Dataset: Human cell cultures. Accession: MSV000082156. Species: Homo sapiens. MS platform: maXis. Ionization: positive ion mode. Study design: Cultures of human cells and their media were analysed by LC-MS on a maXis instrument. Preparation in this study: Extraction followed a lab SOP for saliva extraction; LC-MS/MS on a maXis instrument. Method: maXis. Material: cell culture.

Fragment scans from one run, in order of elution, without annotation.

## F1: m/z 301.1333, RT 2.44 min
(131.0846,12),(167.1467,14),(176.0954,12),(185.9348,16),(187.0420,18),(216.1218,14),(219.1048,11),(234.1292,11),(246.1239,14),(259.0787,11),(260.1160,19),(263.1528,6),(264.9210,8),(283.0743,14),(283.1440,16),(285.0641,22),(299.1396,12),(301.1291,100)

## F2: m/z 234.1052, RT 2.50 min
(89.0192,14),(100.0372,4),(100.0817,24),(114.0377,18),(115.0885,18),(116.0673,13),(127.0868,9),(128.0495,12),(156.0866,13),(160.0438,100),(161.0412,20),(162.0352,14),(173.0926,33),(176.0844,18),(197.1148,13),(200.0359,33),(209.9473,11),(209.9812,20),(217.1021,13),(220.0433,13),(232.0695,10)

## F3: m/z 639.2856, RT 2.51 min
(102.0947,19),(145.0620,24),(192.1039,18),(204.0951,24),(205.9610,23),(207.0874,25),(251.0944,31),(254.1538,23),(300.8400,18),(317.1794,24),(338.1279,25),(353.0994,18),(408.1255,31),(458.9612,17),(463.1143,22),(468.3108,23),(534.2848,27),(544.3618,15),(563.2709,16),(569.3044,17),(575.1617,24),(599.3828,18),(600.4077,26),(602.0297,15),(607.2948,24),(612.6134,100),(612.9592,88),(613.2820,30)

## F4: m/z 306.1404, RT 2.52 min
(91.0085,9),(91.0581,12),(98.0572,9),(102.0911,8),(110.0562,8),(112.0801,9),(132.0754,13),(137.9816,9),(158.0823,9),(160.0429,7),(176.0918,52),(178.0939,12),(180.0936,6),(180.1201,12),(184.0659,12),(204.0869,7),(216.1219,8),(221.1265,6),(231.0602,8),(233.0932,6),(245.0577,23),(246.1175,10),(257.0658,8),(263.1446,100),(263.1828,7),(264.1466,8),(265.0136,7),(265.1450,6)

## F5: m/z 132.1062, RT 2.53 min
(86.0981,83),(113.9459,23),(113.9642,19),(132.1024,100)

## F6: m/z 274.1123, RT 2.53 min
(88.0641,4),(97.0657,3),(126.0537,2),(156.0179,8),(157.0107,3),(201.0865,10),(202.1687,3),(213.1144,4),(228.1036,44),(229.1063,7),(229.1682,1),(239.1314,6),(246.0538,3),(250.8531,5),(256.0936,3),(257.2570,4),(258.1471,4),(263.0005,3),(274.1105,100)

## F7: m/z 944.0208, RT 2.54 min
(223.0966,49),(277.0880,58),(284.1159,74),(389.0809,23),(445.7496,60),(533.6620,88),(538.7569,54),(582.3477,48),(609.0134,100),(632.8275,68),(656.2345,27),(687.3231,47),(688.6624,58),(705.3014,47),(708.3308,48),(721.3701,63),(728.0521,38),(742.9279,37),(744.1061,49),(766.4062,20),(767.0145,81),(781.3491,37),(796.6567,38),(841.4963,81),(854.4001,75),(860.0687,69),(886.8222,78),(897.3989,67)

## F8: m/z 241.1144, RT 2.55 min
(84.0825,32),(85.0879,5),(91.0546,3),(91.0738,2),(104.0531,2),(114.0350,6),(116.0722,4),(129.1042,5),(130.0888,11),(131.0899,3),(141.1004,5),(141.1315,2),(147.1163,17),(148.1180,4),(159.9269,2),(159.9931,6),(160.0446,100),(161.0060,2),(161.0433,2),(162.0400,3),(193.1156,2),(204.0962,2),(204.1367,6),(217.0665,11),(218.0658,5),(220.0495,3)

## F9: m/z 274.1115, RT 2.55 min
(97.0345,16),(124.0439,15),(126.0558,14),(155.0843,14),(157.0032,18),(183.0788,3),(197.1186,15),(198.1370,3),(200.8710,12),(201.0881,16),(211.0866,8),(228.1012,100),(257.1118,12)

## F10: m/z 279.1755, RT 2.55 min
(86.0972,11),(87.1031,9),(99.0834,12),(110.0652,9),(118.1392,11),(120.0806,69),(129.0545,8),(166.0873,40),(185.9892,13),(221.0827,9),(244.1320,13),(252.9191,10),(258.1665,8),(277.1196,2),(279.1738,100)

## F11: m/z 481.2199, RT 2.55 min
(127.1190,9),(141.1061,13),(147.1161,31),(153.0349,6),(160.0411,19),(161.0478,6),(174.0571,5),(200.0312,6),(204.1324,14),(220.0404,16),(234.9992,9),(245.0741,8),(250.0225,4),(271.0191,5),(304.1652,5),(317.0436,7),(321.0894,5),(322.1755,73),(322.2460,8),(323.1802,17),(324.1764,8),(335.1091,10),(336.1115,4),(363.1547,4),(386.2625,5),(408.9890,8),(455.8905,7),(481.2130,100)

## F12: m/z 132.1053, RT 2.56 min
(86.0979,9),(100.0136,18),(109.0244,12),(113.9655,23),(132.1025,100)

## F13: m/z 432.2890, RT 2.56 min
(89.0595,6),(131.0759,4),(133.0849,25),(134.0922,4),(158.0734,4),(177.1077,10),(178.1130,6),(205.0669,4),(213.1393,4),(221.1356,4),(265.1662,3),(273.1027,3),(292.0646,4),(295.1978,2),(317.0591,4),(327.2121,3),(328.2118,3),(336.8764,4),(338.8016,4),(343.1717,2),(397.9625,5),(413.1221,3),(414.9469,4),(415.2538,100),(415.3084,6),(416.2599,34),(417.2590,11),(429.2257,4)

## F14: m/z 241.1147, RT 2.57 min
(84.0826,37),(85.0832,4),(91.0565,11),(114.0374,8),(115.0189,3),(120.0812,6),(130.0847,20),(141.1059,4),(147.1156,23),(149.1203,2),(150.0633,2),(159.0980,2),(160.0442,100),(160.0783,3),(161.0453,8),(162.0369,3),(176.0860,3),(189.0738,2),(203.0825,2),(204.1347,7),(217.0648,11),(218.1059,4),(219.0999,2),(220.0433,6),(225.1497,3),(227.1037,2),(236.0922,2)

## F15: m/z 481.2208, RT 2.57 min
(147.1145,6),(172.0465,33),(174.0484,28),(195.0412,37),(202.1094,32),(204.1364,26),(217.0595,38),(217.0819,31),(217.0932,36),(243.0933,20),(280.9019,47),(297.0035,17),(306.9246,30),(322.0544,37),(322.1682,100),(323.1697,32),(323.2008,40),(323.8698,7),(335.1416,23),(383.3073,11),(405.1587,19),(419.2274,26),(463.2094,20),(463.3712,26)

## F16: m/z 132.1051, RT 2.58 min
(86.0971,28),(87.1024,4),(113.9659,9),(114.9567,9),(132.1038,100)

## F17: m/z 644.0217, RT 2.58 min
(263.2267,24),(287.0112,39),(434.9555,100),(450.8826,54),(508.0253,41),(558.9326,60),(559.5074,84),(589.0067,47),(607.9368,56),(610.2938,61),(622.0314,51),(630.9095,36),(635.8505,40),(637.7136,93),(641.1019,99)

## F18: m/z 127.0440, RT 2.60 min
(110.0630,15),(127.0406,100)

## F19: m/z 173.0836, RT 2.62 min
(110.1068,28),(115.9647,33),(148.9802,14),(149.9367,25),(155.0693,100),(156.0754,32)

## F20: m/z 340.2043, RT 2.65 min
(155.0691,9),(156.0722,2),(173.0808,18),(174.0818,2),(199.0995,3),(217.1061,100),(218.1106,10),(261.1324,7),(262.1350,2),(323.1719,28),(324.1686,5)

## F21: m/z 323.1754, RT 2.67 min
(101.0622,15),(129.0527,6),(155.0739,12),(156.0708,6),(160.0439,6),(173.0851,22),(174.0828,6),(217.1055,100),(217.1405,8),(218.1080,12),(223.0789,5),(245.0010,4),(260.0230,5),(261.1343,7),(305.2415,6),(307.0020,4),(319.0554,5)

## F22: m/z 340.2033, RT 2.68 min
(129.0538,11),(156.0680,9),(160.0446,31),(161.0420,8),(164.9683,9),(171.0545,10),(173.0828,49),(174.0860,10),(217.0351,9),(217.1052,100),(218.1060,15),(220.0414,7),(266.8732,11),(323.1704,32),(323.8058,2),(324.1884,6),(325.1667,4),(328.9372,3)

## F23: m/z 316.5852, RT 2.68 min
(76.0403,11),(87.0310,8),(99.0556,6),(107.9914,6),(114.0411,13),(115.0356,6),(122.0261,9),(130.0542,7),(131.0433,10),(131.9998,7),(148.0778,10),(151.9834,5),(160.0443,100),(161.0404,8),(162.0360,8),(176.0738,14),(177.0333,36),(177.1259,6),(179.9932,7),(195.0248,16),(217.0644,20),(235.0183,8),(243.0329,5),(295.0800,15),(297.0888,6),(298.0519,54),(299.0517,9),(300.0436,17)

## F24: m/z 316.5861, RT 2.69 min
(91.0538,20),(92.0173,9),(95.0878,10),(101.0601,8),(114.0412,18),(115.0244,10),(116.0690,13),(120.0822,15),(160.0429,100),(162.0381,30),(165.0876,9),(176.0772,28),(177.0316,25),(190.0793,9),(192.0470,9),(200.0394,11),(203.0835,9),(205.0139,12),(208.9985,8),(210.0588,9),(217.0641,21),(221.0448,16),(235.0165,8),(273.0685,13),(295.1064,9),(297.0859,10),(298.0533,32),(300.0508,9)

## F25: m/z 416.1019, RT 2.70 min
(148.0941,62),(151.9905,52),(153.8017,32),(160.0409,84),(176.0763,83),(177.0717,69),(178.0086,18),(202.1635,82),(209.0796,58),(217.0655,100),(226.9697,60),(241.0170,78),(241.0411,47),(242.0210,14),(243.0365,69),(264.1130,45),(265.0451,66),(296.0828,53),(329.0885,68),(392.8001,48),(405.9918,54)

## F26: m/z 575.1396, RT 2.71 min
(116.0739,3),(122.0264,4),(151.9865,9),(153.9811,5),(160.0442,16),(161.0388,3),(171.0591,3),(176.0708,17),(177.0302,3),(177.0739,5),(195.0279,5),(202.0309,5),(217.0636,25),(218.0715,5),(219.0731,3),(220.0410,13),(241.0303,52),(242.0305,14),(243.0270,6),(295.0753,5),(297.0936,9),(298.0518,5),(317.0960,4),(335.1076,15),(336.1046,6),(416.0928,100),(417.1018,19),(418.1010,6)

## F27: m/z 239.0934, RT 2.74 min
(110.0625,82),(160.0445,82),(192.0996,100),(197.0112,63),(220.0927,51),(223.0891,55),(233.1873,48)

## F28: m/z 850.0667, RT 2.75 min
(228.9170,16),(242.0452,16),(247.9320,15),(258.1287,18),(276.9646,12),(277.9745,15),(295.0717,13),(329.9695,16),(340.2245,13),(370.0783,12),(400.9269,13),(436.1883,19),(495.2472,12),(533.2663,13),(576.1461,14),(604.5080,13),(613.5748,21),(629.5508,11),(629.9169,13),(647.5045,14),(656.9899,13),(675.9769,41),(688.5366,14),(751.9927,13),(808.0063,100),(808.9651,15),(809.0057,19),(850.0753,46)

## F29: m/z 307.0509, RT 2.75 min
(101.0603,10),(112.0499,6),(114.0422,10),(119.0565,7),(120.0132,22),(145.0179,8),(151.9879,8),(160.0443,100),(174.0571,7),(177.0857,2),(195.0345,8),(220.0408,7),(224.0616,11),(238.0520,8),(241.0332,8),(242.0341,14),(249.0593,16),(257.0640,5),(266.8869,9),(276.0681,9),(282.1365,10),(285.0315,13),(288.0700,15),(289.0751,6),(301.0558,3),(305.1357,8)

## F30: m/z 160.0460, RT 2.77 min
(97.9691,83),(97.9958,76),(114.0362,90),(114.1338,25),(117.9594,21),(126.9898,90),(131.0501,52),(143.0801,100),(154.9634,77)
